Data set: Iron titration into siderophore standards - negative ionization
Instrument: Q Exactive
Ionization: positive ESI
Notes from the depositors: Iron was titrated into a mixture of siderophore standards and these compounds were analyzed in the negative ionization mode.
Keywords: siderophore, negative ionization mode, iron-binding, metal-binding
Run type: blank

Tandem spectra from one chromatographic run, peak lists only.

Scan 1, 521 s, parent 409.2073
ion at 240.9839, 59
ion at 254.9634, 100
ion at 254.9994, 52
ion at 256.9783, 47
ion at 268.9786, 37
ion at 283.0307, 89
ion at 297.0107, 33
ion at 297.0465, 30
ion at 299.0265, 29
ion at 325.0775, 95
ion at 339.0919, 30
ion at 367.1252, 59
ion at 368.2676, 30
ion at 369.1411, 25

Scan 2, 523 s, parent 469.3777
ion at 104.9724, 6
ion at 287.1748, 17
ion at 469.3787, 100

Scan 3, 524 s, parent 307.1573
ion at 197.0120, 12
ion at 213.0065, 23
ion at 214.9858, 46
ion at 225.0425, 11
ion at 229.0015, 100
ion at 230.9811, 12
ion at 232.9965, 11
ion at 239.0584, 18
ion at 241.0378, 13
ion at 247.0121, 20
ion at 255.0535, 26
ion at 257.0326, 36
ion at 283.0849, 8
ion at 307.1573, 46

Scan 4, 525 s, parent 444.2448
ion at 213.0061, 6
ion at 214.9858, 9
ion at 225.0423, 4
ion at 229.0015, 34
ion at 239.0585, 9
ion at 241.0377, 5
ion at 247.0117, 4
ion at 255.0533, 11
ion at 257.0330, 15
ion at 267.0900, 5
ion at 283.0848, 5
ion at 307.1575, 100
ion at 325.0783, 4
ion at 411.1859, 4

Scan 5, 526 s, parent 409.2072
ion at 240.9832, 59
ion at 254.9639, 100
ion at 255.0000, 50
ion at 256.9782, 32
ion at 268.9785, 40
ion at 270.9940, 22
ion at 283.0303, 81
ion at 297.0114, 31
ion at 297.0475, 36
ion at 299.0264, 25
ion at 325.0777, 83
ion at 339.0929, 24
ion at 367.1246, 59
ion at 369.1410, 21

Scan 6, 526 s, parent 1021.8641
ion at 193.8996, 5
ion at 311.1121, 7
ion at 311.1417, 12
ion at 311.1724, 12
ion at 894.4100, 7
ion at 985.6936, 7
ion at 1021.8630, 100

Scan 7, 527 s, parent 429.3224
ion at 83.0862, 6
ion at 97.1018, 5
ion at 153.0035, 31
ion at 155.0190, 16
ion at 171.0141, 100
ion at 179.0558, 23
ion at 194.0303, 4
ion at 197.0660, 67
ion at 309.1586, 6
ion at 311.1419, 5
ion at 311.1711, 5
ion at 311.2017, 4
ion at 411.3135, 4
ion at 429.3228, 33

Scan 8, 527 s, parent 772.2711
ion at 91.0581, 16
ion at 149.0451, 24
ion at 167.0557, 33
ion at 221.0846, 57
ion at 225.0430, 70
ion at 227.0227, 14
ion at 239.0950, 100
ion at 281.0522, 11
ion at 283.0312, 4
ion at 295.1032, 28
ion at 299.0617, 51
ion at 311.1462, 5
ion at 313.1133, 6
ion at 369.1224, 22

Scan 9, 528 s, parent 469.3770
ion at 287.1749, 17
ion at 311.1214, 9
ion at 311.1521, 10
ion at 311.1814, 6
ion at 425.3796, 5
ion at 469.3788, 100

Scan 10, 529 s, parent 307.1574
ion at 197.0116, 11
ion at 198.9908, 10
ion at 213.0069, 24
ion at 214.9859, 43
ion at 225.0431, 10
ion at 229.0015, 100
ion at 230.9809, 13
ion at 232.9966, 11
ion at 239.0585, 16
ion at 241.0378, 14
ion at 247.0123, 15
ion at 255.0536, 22
ion at 257.0328, 33
ion at 307.1577, 43

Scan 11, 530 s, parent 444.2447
ion at 213.0071, 6
ion at 214.9859, 10
ion at 225.0431, 5
ion at 229.0015, 32
ion at 230.9808, 4
ion at 239.0586, 10
ion at 241.0377, 5
ion at 255.0537, 12
ion at 257.0328, 15
ion at 267.0898, 5
ion at 283.0842, 6
ion at 307.1575, 100
ion at 367.1228, 5
ion at 411.1868, 4

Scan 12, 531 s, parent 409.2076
ion at 240.9831, 57
ion at 254.9639, 95
ion at 255.0001, 44
ion at 256.9786, 41
ion at 268.9787, 37
ion at 270.9929, 26
ion at 283.0304, 100
ion at 297.0108, 38
ion at 297.0474, 38
ion at 299.0265, 28
ion at 325.0771, 99
ion at 339.0935, 32
ion at 341.0735, 24
ion at 367.1246, 68

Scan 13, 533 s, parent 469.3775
ion at 89.0606, 5
ion at 94.9197, 4
ion at 287.1752, 18
ion at 370.8063, 5
ion at 381.4076, 5
ion at 469.3785, 100

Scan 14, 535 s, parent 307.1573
ion at 197.0124, 11
ion at 213.0070, 26
ion at 214.9858, 43
ion at 225.0427, 12
ion at 229.0015, 100
ion at 230.9809, 14
ion at 232.9963, 12
ion at 239.0582, 18
ion at 241.0379, 16
ion at 247.0119, 22
ion at 255.0537, 26
ion at 257.0329, 29
ion at 283.0847, 9
ion at 307.1576, 45

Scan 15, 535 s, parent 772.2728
ion at 91.0579, 17
ion at 149.0451, 33
ion at 167.0555, 35
ion at 221.0845, 52
ion at 225.0430, 77
ion at 227.0227, 15
ion at 239.0950, 100
ion at 281.0500, 12
ion at 285.0095, 3
ion at 295.1035, 33
ion at 299.0618, 50
ion at 311.2066, 3
ion at 313.1136, 5
ion at 369.1228, 22

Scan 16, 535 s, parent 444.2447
ion at 213.0067, 5
ion at 214.9858, 10
ion at 225.0434, 4
ion at 229.0015, 28
ion at 239.0575, 8
ion at 241.0374, 5
ion at 255.0535, 8
ion at 257.0331, 14
ion at 267.0906, 5
ion at 283.0845, 5
ion at 307.1577, 100
ion at 325.0775, 4
ion at 367.1254, 4
ion at 411.1871, 4

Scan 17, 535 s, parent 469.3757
ion at 104.9712, 5
ion at 287.1749, 24
ion at 311.1513, 5
ion at 311.1811, 9
ion at 311.2106, 7
ion at 469.3784, 100

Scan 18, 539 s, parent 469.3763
ion at 78.0574, 4
ion at 287.1746, 16
ion at 311.1647, 7
ion at 311.1965, 11
ion at 311.2267, 10
ion at 362.1239, 4
ion at 422.8341, 5
ion at 469.3787, 100

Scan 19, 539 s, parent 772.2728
ion at 91.0580, 15
ion at 149.0450, 30
ion at 167.0556, 38
ion at 221.0845, 64
ion at 225.0432, 84
ion at 227.0223, 15
ion at 239.0952, 100
ion at 281.0522, 11
ion at 283.0306, 4
ion at 295.1036, 33
ion at 299.0619, 50
ion at 311.2162, 3
ion at 313.1144, 7
ion at 369.1221, 22

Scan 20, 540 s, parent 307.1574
ion at 197.0124, 15
ion at 198.9910, 11
ion at 213.0070, 17
ion at 214.9861, 39
ion at 229.0014, 100
ion at 230.9810, 12
ion at 239.0586, 15
ion at 241.0384, 11
ion at 247.0119, 17
ion at 255.0529, 20
ion at 257.0338, 29
ion at 267.0892, 7
ion at 283.0851, 9
ion at 307.1581, 46

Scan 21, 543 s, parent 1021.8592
ion at 311.2263, 12
ion at 311.2560, 11
ion at 748.5875, 5
ion at 1021.8595, 100

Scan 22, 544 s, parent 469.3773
ion at 106.0723, 4
ion at 176.8704, 6
ion at 209.0033, 4
ion at 221.8216, 4
ion at 255.2624, 4
ion at 287.1742, 25
ion at 298.9859, 5
ion at 329.7020, 4
ion at 441.1189, 5
ion at 469.3784, 100

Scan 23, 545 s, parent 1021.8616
ion at 289.1374, 5
ion at 311.1892, 7
ion at 311.2225, 12
ion at 311.2525, 10
ion at 311.2814, 7
ion at 320.0686, 5
ion at 697.0435, 6
ion at 1021.8613, 100

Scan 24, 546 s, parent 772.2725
ion at 91.0579, 16
ion at 149.0452, 27
ion at 167.0556, 41
ion at 221.0845, 55
ion at 221.1049, 3
ion at 223.0653, 3
ion at 225.0431, 65
ion at 227.0223, 14
ion at 239.0951, 100
ion at 281.0515, 10
ion at 295.1033, 30
ion at 299.0617, 48
ion at 311.2409, 4
ion at 369.1222, 24

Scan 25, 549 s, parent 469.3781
ion at 93.1246, 3
ion at 118.0174, 3
ion at 137.0961, 4
ion at 216.1456, 4
ion at 287.1751, 17
ion at 311.2353, 6
ion at 311.2634, 6
ion at 469.3783, 100

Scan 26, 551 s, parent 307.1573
ion at 197.0122, 11
ion at 213.0071, 17
ion at 214.9860, 44
ion at 229.0018, 100
ion at 229.0241, 8
ion at 230.9816, 14
ion at 232.9973, 12
ion at 239.0583, 13
ion at 241.0390, 11
ion at 247.0130, 14
ion at 255.0541, 18
ion at 257.0331, 37
ion at 283.0852, 11
ion at 307.1578, 42

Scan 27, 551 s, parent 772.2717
ion at 91.0579, 14
ion at 149.0449, 29
ion at 167.0556, 33
ion at 221.0844, 56
ion at 225.0429, 71
ion at 227.0227, 17
ion at 229.0013, 4
ion at 239.0950, 100
ion at 281.0505, 11
ion at 295.1033, 31
ion at 299.0619, 43
ion at 311.2474, 4
ion at 313.1142, 6
ion at 369.1222, 22

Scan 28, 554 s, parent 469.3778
ion at 104.9712, 6
ion at 156.8729, 4
ion at 188.0712, 5
ion at 287.1742, 15
ion at 311.2411, 6
ion at 311.2705, 8
ion at 311.3005, 6
ion at 390.8611, 4
ion at 420.7424, 4
ion at 469.3777, 100

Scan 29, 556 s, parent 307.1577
ion at 197.0120, 9
ion at 198.9907, 10
ion at 213.0062, 18
ion at 214.9856, 44
ion at 229.0013, 100
ion at 230.9806, 16
ion at 239.0591, 14
ion at 247.0123, 19
ion at 248.9915, 10
ion at 255.0539, 22
ion at 257.0326, 29
ion at 267.0894, 9
ion at 283.0854, 12
ion at 307.1571, 47

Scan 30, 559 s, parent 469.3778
ion at 77.9346, 3
ion at 83.0861, 3
ion at 219.0621, 3
ion at 264.0684, 3
ion at 287.1747, 12
ion at 306.8483, 3
ion at 311.2643, 6
ion at 311.2952, 6
ion at 311.3255, 3
ion at 390.4484, 3
ion at 469.3776, 100

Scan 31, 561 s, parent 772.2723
ion at 91.0580, 17
ion at 149.0450, 26
ion at 167.0555, 40
ion at 221.0846, 56
ion at 225.0430, 78
ion at 227.0221, 16
ion at 239.0950, 100
ion at 281.0505, 11
ion at 295.1032, 27
ion at 299.0617, 44
ion at 311.2789, 5
ion at 313.1141, 5
ion at 355.0692, 5
ion at 369.1228, 23

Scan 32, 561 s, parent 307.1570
ion at 91.9466, 10
ion at 197.0117, 12
ion at 213.0065, 20
ion at 214.9861, 45
ion at 225.0434, 10
ion at 229.0016, 100
ion at 232.9969, 12
ion at 239.0599, 20
ion at 241.0375, 10
ion at 247.0123, 20
ion at 248.9918, 11
ion at 255.0536, 19
ion at 257.0325, 32
ion at 307.1580, 46

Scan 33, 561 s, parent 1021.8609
ion at 115.1242, 6
ion at 209.9494, 6
ion at 284.0065, 6
ion at 311.2490, 12
ion at 311.2788, 12
ion at 311.3072, 10
ion at 702.2899, 7
ion at 1021.8622, 100

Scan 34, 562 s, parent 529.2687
ion at 197.0660, 9
ion at 205.1074, 12
ion at 213.0062, 10
ion at 214.9860, 17
ion at 223.1184, 20
ion at 225.0424, 6
ion at 229.0016, 50
ion at 239.0585, 14
ion at 241.0377, 8
ion at 247.0117, 6
ion at 255.0535, 17
ion at 257.0330, 22
ion at 283.0840, 6
ion at 307.1575, 100

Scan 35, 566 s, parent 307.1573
ion at 197.0120, 13
ion at 213.0064, 29
ion at 214.9860, 38
ion at 225.0432, 12
ion at 229.0017, 100
ion at 230.9812, 13
ion at 232.9966, 7
ion at 239.0586, 19
ion at 241.0389, 9
ion at 247.0118, 20
ion at 255.0524, 24
ion at 257.0332, 21
ion at 267.0889, 9
ion at 307.1569, 43

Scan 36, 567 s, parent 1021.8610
ion at 311.2979, 13
ion at 311.3264, 11
ion at 398.8759, 5
ion at 453.2779, 6
ion at 788.7546, 6
ion at 932.0895, 8
ion at 1021.8615, 100

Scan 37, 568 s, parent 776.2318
ion at 91.0579, 61
ion at 149.0450, 28
ion at 167.0556, 23
ion at 223.0634, 32
ion at 225.0428, 30
ion at 239.0945, 18
ion at 281.0510, 18
ion at 285.0097, 72
ion at 297.0827, 14
ion at 299.0617, 95
ion at 355.0700, 100
ion at 359.0288, 58
ion at 371.1006, 30
ion at 429.0891, 29

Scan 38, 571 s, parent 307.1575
ion at 197.0116, 10
ion at 198.9912, 10
ion at 213.0069, 19
ion at 214.9864, 31
ion at 225.0438, 12
ion at 229.0016, 100
ion at 230.9815, 12
ion at 239.0586, 13
ion at 241.0375, 13
ion at 247.0125, 14
ion at 255.0535, 21
ion at 257.0326, 29
ion at 267.0910, 10
ion at 307.1588, 41

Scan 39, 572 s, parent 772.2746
ion at 91.0580, 17
ion at 149.0450, 30
ion at 167.0555, 35
ion at 221.0845, 57
ion at 225.0431, 72
ion at 227.0223, 12
ion at 239.0951, 100
ion at 281.0505, 11
ion at 295.1027, 30
ion at 299.0620, 54
ion at 311.3220, 4
ion at 313.1143, 6
ion at 355.0719, 4
ion at 369.1216, 24

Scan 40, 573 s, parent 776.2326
ion at 91.0580, 55
ion at 149.0453, 15
ion at 167.0555, 23
ion at 223.0636, 27
ion at 225.0429, 27
ion at 239.0954, 13
ion at 268.9787, 12
ion at 281.0511, 16
ion at 285.0096, 60
ion at 299.0616, 80
ion at 355.0700, 100
ion at 359.0284, 57
ion at 371.1010, 31
ion at 429.0890, 23

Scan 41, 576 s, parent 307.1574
ion at 197.0115, 12
ion at 198.9909, 7
ion at 213.0067, 17
ion at 214.9861, 46
ion at 225.0423, 10
ion at 229.0017, 100
ion at 230.9810, 20
ion at 232.9964, 10
ion at 239.0588, 16
ion at 241.0377, 12
ion at 247.0126, 16
ion at 255.0536, 22
ion at 257.0332, 42
ion at 307.1581, 44

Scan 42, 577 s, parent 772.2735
ion at 91.0578, 13
ion at 149.0448, 32
ion at 167.0555, 35
ion at 221.0843, 55
ion at 225.0430, 72
ion at 227.0221, 13
ion at 239.0949, 100
ion at 281.0515, 10
ion at 295.1033, 27
ion at 299.0618, 46
ion at 311.3326, 5
ion at 313.1128, 10
ion at 369.1226, 18
ion at 382.4043, 5

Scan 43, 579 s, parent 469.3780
ion at 86.0294, 3
ion at 119.0468, 4
ion at 287.1758, 16
ion at 311.3239, 8
ion at 311.3539, 7
ion at 369.3084, 4
ion at 469.3780, 100

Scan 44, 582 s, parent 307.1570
ion at 82.9899, 7
ion at 197.0121, 9
ion at 213.0070, 14
ion at 214.9860, 36
ion at 229.0015, 100
ion at 230.9812, 13
ion at 239.0590, 16
ion at 241.0381, 13
ion at 247.0126, 18
ion at 255.0536, 19
ion at 257.0321, 27
ion at 267.0894, 8
ion at 283.0850, 11
ion at 307.1591, 40

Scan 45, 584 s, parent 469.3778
ion at 88.1128, 4
ion at 225.9585, 4
ion at 287.1748, 18
ion at 300.3138, 4
ion at 311.3546, 8
ion at 311.3839, 7
ion at 467.2574, 5
ion at 469.3775, 100

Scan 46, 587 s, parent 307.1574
ion at 197.0104, 7
ion at 198.9913, 8
ion at 213.0069, 22
ion at 214.9859, 42
ion at 225.0433, 7
ion at 229.0017, 100
ion at 230.9802, 12
ion at 239.0592, 12
ion at 241.0379, 11
ion at 247.0130, 16
ion at 249.7566, 6
ion at 255.0540, 23
ion at 257.0327, 24
ion at 307.1583, 46

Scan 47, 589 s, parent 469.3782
ion at 83.8738, 5
ion at 287.1745, 20
ion at 311.3606, 10
ion at 469.3781, 100
